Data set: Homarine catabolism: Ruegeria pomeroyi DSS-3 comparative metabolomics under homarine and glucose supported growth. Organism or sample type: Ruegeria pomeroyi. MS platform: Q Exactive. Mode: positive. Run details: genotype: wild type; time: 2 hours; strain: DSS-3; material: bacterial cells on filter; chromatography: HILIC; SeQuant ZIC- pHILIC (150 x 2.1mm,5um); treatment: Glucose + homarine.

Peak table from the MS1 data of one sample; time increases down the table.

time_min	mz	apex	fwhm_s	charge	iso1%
8.67	423.1827	1.6e4	15	-	-
8.68	139.0179	1.5e5	85	-	-
8.68	123.0406	9.8e4	82	1	14
8.68	250.1780	2.9e4	14	-	-
8.68	107.0607	2.7e4	24	-	-
8.68	198.1235	2.6e4	26	-	-
8.68	217.1070	2.1e4	7	-	-
8.68	224.1644	1.7e4	13	-	-
8.70	224.1281	1.0e5	17	-	-
8.70	215.0652	2.9e4	12	-	-
8.70	478.8649	2.5e4	18	-	-
8.70	358.1218	2.4e4	20	-	-
8.70	192.0129	1.8e4	5	-	-
8.70	278.2112	1.8e4	47	-	-
8.71	136.9709	6.3e4	38	-	-
8.71	178.0330	5.4e4	12	-	-
8.71	236.0728	4.1e4	22	-	-
8.71	182.0479	3.8e4	18	-	-
8.73	97.9918	6.8e4	30	-	-
8.73	400.8873	5.6e4	21	-	-
8.73	336.1400	4.1e4	18	-	-
8.73	347.0565	3.9e4	11	-	-
8.73	96.0813	3.6e4	31	-	-
8.73	146.0811	2.3e4	16	-	-
8.74	164.0669	1.3e5	65	-	-
8.74	200.1120	1.2e5	16	-	-
8.74	213.1069	1.1e5	12	-	-
8.74	199.0181	1.0e5	13	-	-
8.74	112.0508	8.1e4	12	-	-
8.74	216.1068	6.8e4	15	-	-
8.74	138.9688	6.4e4	40	-	-
8.74	280.1832	6.3e4	8	-	-
8.74	272.1329	4.8e4	8	-	-
8.74	159.1129	3.3e4	14	-	-
8.74	306.1032	3.2e4	9	-	-
8.74	275.1753	2.9e4	23	-	-
8.74	339.1215	2.8e4	14	-	-
8.74	164.1364	2.4e4	35	-	-
8.74	255.1202	2.1e4	14	-	-
8.74	154.1227	2.0e4	66	-	-
8.74	125.0380	1.9e4	38	-	-
8.76	190.0126	4.8e4	14	-	-
8.76	90.0555	4.4e4	29	-	-
8.76	153.0539	3.3e4	13	-	-
8.76	198.1125	3.0e4	16	-	-
8.76	179.1623	2.7e4	16	-	-
8.76	110.0604	2.4e4	82	-	-
8.76	228.1431	2.4e4	17	-	-
8.76	166.0644	2.3e4	33	-	-
8.76	189.1234	2.2e4	24	-	-
8.76	245.1496	2.1e4	22	-	-
8.76	165.1388	1.8e4	31	-	-
8.76	186.1126	1.8e4	8	-	-
8.76	210.0582	1.7e4	11	-	-
8.78	138.0914	8.3e4	128	-	-
8.78	156.0380	8.0e4	14	-	-
8.78	120.0907	3.9e4	31	-	-
8.78	388.1235	3.2e4	15	-	-
8.78	330.0862	3.0e4	10	-	-
8.78	204.1138	2.4e4	19	-	-
8.78	140.9591	2.2e4	11	-	-
8.78	105.0680	2.1e4	12	-	-
8.79	180.0443	5.2e4	35	-	-
8.79	106.0529	3.4e4	12	-	-
8.79	76.0764	3.0e4	26	-	-
8.79	464.1622	2.2e4	14	-	-
8.79	188.1281	2.1e4	28	-	-
8.79	214.9918	2.1e4	10	-	-
8.79	119.0924	1.8e4	18	-	-
8.81	113.0326	8.6e4	13	-	-
8.81	292.0355	8.5e4	16	-	-
8.81	79.1254	6.5e4	15	-	-
8.81	328.0853	4.8e4	12	-	-
8.81	284.1297	2.0e4	22	-	-
8.81	155.1180	1.8e4	16	-	-
8.82	80.9485	1.6e5	24	-	-
8.82	203.1026	1.1e5	20	-	-
8.82	128.0708	6.0e4	37	-	-
8.82	196.0806	4.5e4	15	-	-
8.82	167.1631	3.9e4	10	-	-
8.82	286.2487	2.4e4	34	-	-
8.82	98.9193	2.2e4	6	-	-
8.82	148.0394	1.6e4	19	-	-
8.84	88.1126	1.8e5	31	-	-
8.84	157.0972	1.7e5	15	-	-
8.84	82.9455	6.3e4	20	-	-
8.84	187.1442	3.8e4	146	-	-
8.84	143.1543	3.8e4	35	-	-
8.84	148.0344	2.7e4	9	-	-
8.84	138.9066	2.6e4	13	-	-
8.84	299.1003	2.2e4	22	-	-
8.84	259.1473	1.8e4	7	-	-
8.84	162.1277	1.8e4	19	-	-
8.84	256.2270	1.7e4	29	-	-
8.85	442.1803	8.4e4	15	1	43
8.85	173.1284	2.4e4	35	-	-
8.85	217.0885	1.8e4	6	-	-
8.87	283.1263	1.3e5	27	-	-
8.87	317.1107	4.5e4	17	-	-
8.87	96.9222	3.3e4	22	-	-
8.87	60.0674	2.9e4	32	-	-
8.87	754.2867	2.8e4	14	-	-
8.87	308.0095	1.7e4	14	-	-
8.89	129.1024	4.3e4	15	-	-
8.89	294.0324	3.0e4	15	-	-
8.89	339.0925	1.9e4	9	-	-
8.90	120.0810	4.5e4	17	-	-
8.90	349.9942	3.1e4	15	-	-
8.93	117.1137	7.0e4	15	-	-
8.93	234.1852	2.6e4	88	-	-
8.93	400.2439	2.0e4	22	-	-
8.93	193.1587	2.0e4	28	-	-
8.95	250.9879	5.7e4	30	-	-
8.95	112.0760	2.2e4	83	-	-
8.95	351.9911	2.0e4	15	-	-
8.96	327.0902	3.3e4	14	-	-
8.96	142.0799	2.7e4	23	-	-
8.96	420.3318	1.8e4	20	-	-
8.96	126.0528	1.6e4	7	-	-
8.98	153.0903	6.5e4	20	-	-
8.98	305.1082	5.0e4	19	-	-
8.98	155.0871	2.1e4	17	-	-
9.00	166.0724	1.2e5	17	-	-
9.00	130.0612	1.7e4	16	-	-
9.01	148.0968	7.2e4	27	-	-
9.01	226.1074	4.2e4	25	-	-
9.01	355.3682	2.3e4	20	-	-
9.01	111.0808	1.7e4	27	-	-
9.03	130.0864	8.1e4	18	-	-
9.03	244.1179	7.5e4	25	-	-
9.03	256.2635	3.9e4	43	-	-
9.03	313.1757	2.4e4	83	-	-
9.03	475.2969	1.9e4	13	-	-
9.05	176.0917	5.2e4	32	-	-
9.06	333.1689	2.2e4	13	-	-
9.06	140.0107	1.9e4	26	-	-
9.06	493.3273	1.8e4	25	-	-
9.06	84.0814	1.8e4	13	-	-
9.08	141.0004	7.6e4	52	-	-
9.08	244.1907	2.4e4	89	-	-
9.08	182.0330	2.1e4	30	-	-
9.08	288.2896	1.9e4	19	-	-
9.08	154.0444	1.9e4	25	-	-
9.08	343.1539	1.8e4	20	-	-
9.13	137.1074	1.8e4	26	-	-
9.14	142.1227	2.8e4	16	-	-
9.18	224.1280	6.3e4	18	-	-
9.18	391.9605	2.9e4	27	-	-
9.18	211.1693	2.6e4	39	-	-
9.18	233.1120	1.7e4	17	-	-
9.19	397.1386	2.5e4	14	-	-
9.21	313.9833	5.9e4	22	-	-
9.21	169.0933	2.8e4	16	-	-
9.21	228.2322	2.6e4	20	-	-
9.21	109.1015	2.0e4	97	-	-
9.21	360.1805	1.9e4	10	-	-
9.22	198.0622	3.4e4	14	-	-
9.24	60.0582	1.4e5	14	-	-
9.24	149.0597	1.6e4	31	-	-
9.27	111.0920	1.9e5	3	-	-
9.27	113.0712	1.7e5	3	-	-
9.27	151.0978	1.6e5	4	-	-
9.27	99.0557	1.5e5	4	-	-
9.27	125.0823	1.5e5	4	-	-
9.27	84.0562	1.4e5	3	-	-
9.27	100.0510	1.3e5	5	-	-
9.27	125.0711	1.3e5	4	-	-
9.27	127.0867	1.3e5	3	-	-
9.27	198.0106	1.1e5	61	-	-
9.27	111.0556	9.5e4	5	-	-
9.27	138.0662	9.0e4	3	-	-
9.27	109.0764	8.8e4	3	-	-
9.27	129.0660	8.3e4	5	-	-
9.27	153.0771	7.9e4	3	-	-
9.27	141.0659	7.3e4	5	-	-
9.27	168.0691	7.0e4	5	-	-
9.27	113.1076	6.7e4	9	-	-
9.27	195.0879	6.0e4	5	-	-
9.27	206.1032	4.6e4	5	-	-
9.27	96.0561	4.5e4	4	-	-
9.27	113.0461	4.4e4	10	-	-
9.27	138.0550	4.3e4	8	-	-
9.27	114.0553	3.4e4	5	-	-
9.27	188.0922	2.8e4	6	-	-
9.27	121.0763	2.7e4	12	-	-
9.27	151.0866	2.1e4	53	-	-
9.27	155.1179	1.8e4	7	-	-
9.29	131.0816	1.6e5	5	-	-
9.29	114.0665	1.5e5	4	-	-
9.29	145.0972	1.3e5	4	-	-
9.29	91.0508	9.4e4	4	-	-
9.29	89.0351	8.8e4	5	-	-
9.29	100.0874	8.8e4	8	-	-
9.29	132.0769	7.5e4	5	-	-
9.29	133.0609	7.1e4	4	-	-
9.29	100.0397	6.4e4	28	-	-
9.29	157.0973	6.2e4	15	-	-
9.29	76.0764	5.5e4	7	-	-
9.29	169.0720	4.4e4	6	-	-
9.29	115.0505	4.2e4	7	-	-
9.29	217.1072	2.4e4	23	-	-
9.29	210.0584	2.0e4	24	-	-
9.30	345.0027	3.0e4	44	-	-
9.30	133.0761	2.1e4	8	-	-
9.32	210.1126	3.8e4	15	-	-
9.32	125.1190	2.4e4	12	-	-
9.33	95.0245	1.3e5	13	-	-
9.33	218.1023	6.2e4	15	-	-
9.33	194.0480	3.8e4	14	-	-
9.35	154.0445	1.6e4	14	-	-
9.36	181.9989	2.3e4	56	-	-
9.38	159.1147	5.5e4	14	-	-
9.39	75.0972	2.6e4	13	-	-
9.39	215.0876	1.9e4	17	-	-
9.41	786.1644	1.1e5	15	1	38
9.41	119.0494	3.6e4	14	-	-
9.41	213.0940	3.5e4	57	-	-
9.41	226.7823	2.5e4	50	-	-
9.41	124.0759	1.9e4	55	-	-
9.41	135.0442	1.8e4	7	-	-
9.43	165.0547	1.0e5	17	-	-
9.43	76.1034	7.7e4	14	-	-
9.43	173.0558	4.1e4	20	-	-
9.43	201.0919	3.2e4	10	-	-
9.43	724.0126	2.9e4	49	-	-
9.43	329.2798	2.5e4	25	-	-
9.44	457.1119	1.0e5	17	-	-
9.44	471.5567	4.2e4	31	-	-
9.44	416.5563	4.1e4	29	-	-
9.44	147.0441	2.5e4	22	-	-
9.44	555.5353	2.1e4	21	-	-
9.44	176.1394	2.0e4	5	-	-
9.46	284.0988	4.0e4	19	-	-
9.46	200.0076	3.2e4	56	-	-
9.46	120.0959	2.8e4	11	-	-
9.46	232.0439	2.5e4	32	-	-
9.46	133.0636	2.4e4	77	-	-
9.47	60.0674	3.3e4	37	-	-
9.47	722.0504	2.8e4	41	-	-
9.47	733.9957	2.6e4	43	-	-
9.47	230.0468	2.4e4	17	-	-
9.47	111.0668	2.4e4	9	-	-
9.47	124.1120	2.4e4	11	-	-
9.47	288.2894	1.8e4	4	-	-
9.47	142.1226	1.7e4	15	-	-
9.49	136.0757	1.5e5	20	-	-
9.49	716.0246	9.9e4	48	-	-
9.49	739.5685	2.9e4	22	-	-
9.49	95.0497	2.9e4	46	-	-
9.49	196.0068	2.7e4	18	-	-
9.49	554.5356	1.8e4	7	-	-
9.50	660.0638	1.9e5	35	-	-
9.50	91.0548	5.7e4	44	-	-
9.50	144.1019	4.6e4	16	-	-
9.50	610.0554	4.6e4	25	-	-
9.50	527.5552	3.3e4	26	-	-
9.50	470.5583	3.3e4	29	-	-
9.50	103.0870	1.8e4	8	-	-
9.50	73.0348	1.7e4	4	-	-
9.52	166.0863	6.6e4	16	-	-
9.52	270.1481	5.7e4	45	-	-
9.52	183.0846	5.0e4	9	-	-
9.52	579.5601	4.0e4	19	-	-
9.52	71.0378	3.7e4	28	-	-
9.52	343.0056	3.3e4	41	-	-
9.52	183.9960	3.0e4	54	-	-
9.52	869.0805	2.8e4	16	-	-
9.52	550.5621	2.8e4	21	-	-
9.52	390.0543	2.4e4	16	-	-
9.52	217.0886	1.9e4	7	-	-
9.53	549.0645	7.0e4	29	-	-
9.53	291.1185	4.8e4	12	-	-
9.53	234.0410	2.1e4	7	-	-
9.55	311.5484	7.4e4	29	-	-
9.55	88.0642	3.4e4	27	-	-
9.55	302.1345	2.6e4	10	-	-
9.57	718.0585	1.8e5	36	-	-
9.57	417.5547	8.3e4	27	-	-
9.57	714.0284	5.0e4	49	-	-
9.57	367.5473	3.8e4	28	-	-
9.57	548.0659	3.6e4	36	-	-
9.58	442.0596	1.8e5	34	1	23
9.58	664.0574	7.4e4	30	-	-
9.58	144.0655	6.9e4	16	-	-
9.58	421.5486	5.6e4	23	-	-
9.58	611.0542	5.2e4	32	-	-
9.58	577.5630	4.0e4	5	-	-
9.58	188.0917	2.9e4	13	-	-
9.58	581.5570	2.9e4	16	-	-
9.58	606.5606	2.4e4	18	-	-
9.60	503.0509	1.8e5	36	-	-
9.60	662.0605	1.3e5	35	-	-
9.60	418.5532	1.3e5	26	-	-
9.60	395.0473	1.3e5	34	-	-
9.60	873.0751	1.2e5	26	-	-
9.60	603.0658	9.3e4	34	-	-
9.60	713.5654	5.2e4	24	1	69
9.60	500.0550	4.2e4	21	-	-
9.60	711.5682	3.7e4	27	-	-
9.60	502.0513	2.9e4	21	-	-
9.60	100.0874	2.5e4	23	-	-
9.60	446.5521	2.2e4	11	-	-
9.60	183.0346	2.1e4	33	-	-
9.60	211.1694	2.0e4	9	-	-
9.61	181.0376	1.6e5	31	-	-
9.61	874.0736	1.1e5	27	-	-
9.61	169.0721	7.4e4	16	-	-
9.61	365.5502	6.9e4	28	-	-
9.61	364.5517	6.5e4	16	-	-
9.61	554.5565	5.7e4	15	-	-
9.61	313.5456	5.2e4	27	-	-
9.61	392.0515	5.1e4	31	-	-
9.61	551.5604	4.2e4	13	-	-
9.61	601.0695	2.9e4	32	-	-
9.61	823.0662	2.4e4	25	-	-
9.61	710.5707	2.3e4	6	-	-
9.61	110.0604	2.2e4	54	-	-
9.61	726.0117	1.6e4	8	-	-
9.63	161.0921	1.9e5	15	1	10
9.63	495.0628	1.3e5	33	-	-
9.63	156.0325	4.3e4	20	-	-
9.63	819.0717	3.4e4	18	-	-
9.64	658.0665	1.9e5	35	-	-
9.64	287.0438	1.6e5	32	-	-
9.64	872.0765	1.1e5	23	-	-
9.64	472.5554	6.3e4	22	-	-
9.64	341.0450	5.8e4	17	-	-
9.64	553.5579	5.5e4	25	-	-
9.64	552.5593	5.2e4	27	-	-
9.64	394.0485	4.8e4	9	-	-
9.64	870.0786	4.8e4	16	-	-
9.64	106.0529	4.0e4	59	-	-
9.64	874.5706	3.5e4	13	-	-
9.64	878.0663	3.4e4	35	1	55
9.64	580.5584	3.3e4	18	-	-
9.64	873.5720	3.2e4	21	-	-
9.64	474.5522	3.0e4	24	-	-
9.64	314.5441	3.0e4	25	-	-
9.64	230.0469	2.3e4	19	-	-
9.64	738.5697	2.2e4	16	-	-
9.64	556.5329	2.2e4	8	-	-
9.66	556.0542	1.9e5	25	1	46
9.66	283.0498	1.6e5	34	-	-
9.66	609.0569	1.2e5	28	-	-
9.66	656.0695	1.1e5	29	-	-
9.66	723.0520	1.1e5	31	-	-
9.66	389.0561	9.5e4	31	-	-
9.66	604.0647	9.1e4	29	-	-
9.66	337.0512	7.6e4	22	-	-
9.66	312.5469	7.0e4	28	-	-
9.66	344.0412	6.5e4	30	-	-
9.66	289.0410	5.9e4	24	-	-
9.66	310.5498	5.3e4	16	-	-
9.66	817.0753	2.7e4	29	-	-
9.66	196.0803	1.9e4	12	-	-
9.66	73.0348	1.8e4	11	-	-
9.67	606.0618	1.4e5	29	-	-
9.67	339.0482	1.2e5	33	-	-
9.67	420.5503	8.3e4	24	-	-
9.67	60.0673	2.8e4	10	-	-
9.69	526.5572	4.0e4	22	-	-
9.69	821.0690	3.8e4	29	-	-
9.69	142.1227	2.1e4	49	-	-
9.69	115.0869	1.6e4	16	-	-
9.71	450.0477	1.5e5	35	-	-
9.71	875.0720	1.0e5	28	-	-
9.71	608.0588	9.9e4	30	-	-
9.71	447.0518	9.8e4	31	-	-
9.71	366.5487	7.2e4	26	-	-
9.71	363.5529	4.7e4	7	-	-
9.71	473.5538	4.1e4	29	-	-
9.71	555.5552	3.3e4	27	1	57
9.71	107.0706	2.5e4	45	-	-
9.71	716.5606	2.5e4	5	-	-
9.71	306.0485	1.8e4	9	-	-
9.71	160.0968	1.8e4	15	-	-
9.72	419.5518	1.3e5	27	-	-
9.72	718.0214	1.1e5	54	-	-
9.72	720.0185	9.9e4	49	-	-
9.72	720.0557	9.3e4	32	-	-
9.72	876.0703	9.2e4	27	1	68
9.72	871.0777	6.3e4	35	-	-
9.72	498.0575	3.4e4	14	-	-
9.72	605.5628	3.4e4	11	-	-
9.72	368.5460	3.2e4	19	-	-
9.74	558.0512	4.7e4	24	-	-
9.74	712.5685	4.0e4	6	-	-
9.74	740.5665	3.3e4	21	-	-
9.74	179.1260	2.4e4	49	-	-
9.74	211.9843	2.0e4	32	-	-
9.74	725.0485	2.0e4	19	-	-
9.75	142.0801	2.5e4	7	-	-
9.75	341.0086	2.2e4	19	-	-
9.77	722.0162	6.0e4	43	-	-
9.77	449.0488	3.9e4	26	-	-
9.77	397.0444	3.8e4	31	-	-
9.77	666.0541	3.4e4	7	-	-
9.77	607.5602	2.1e4	15	-	-
9.77	67.0298	1.9e4	36	-	-
9.78	169.0356	7.9e4	11	-	-
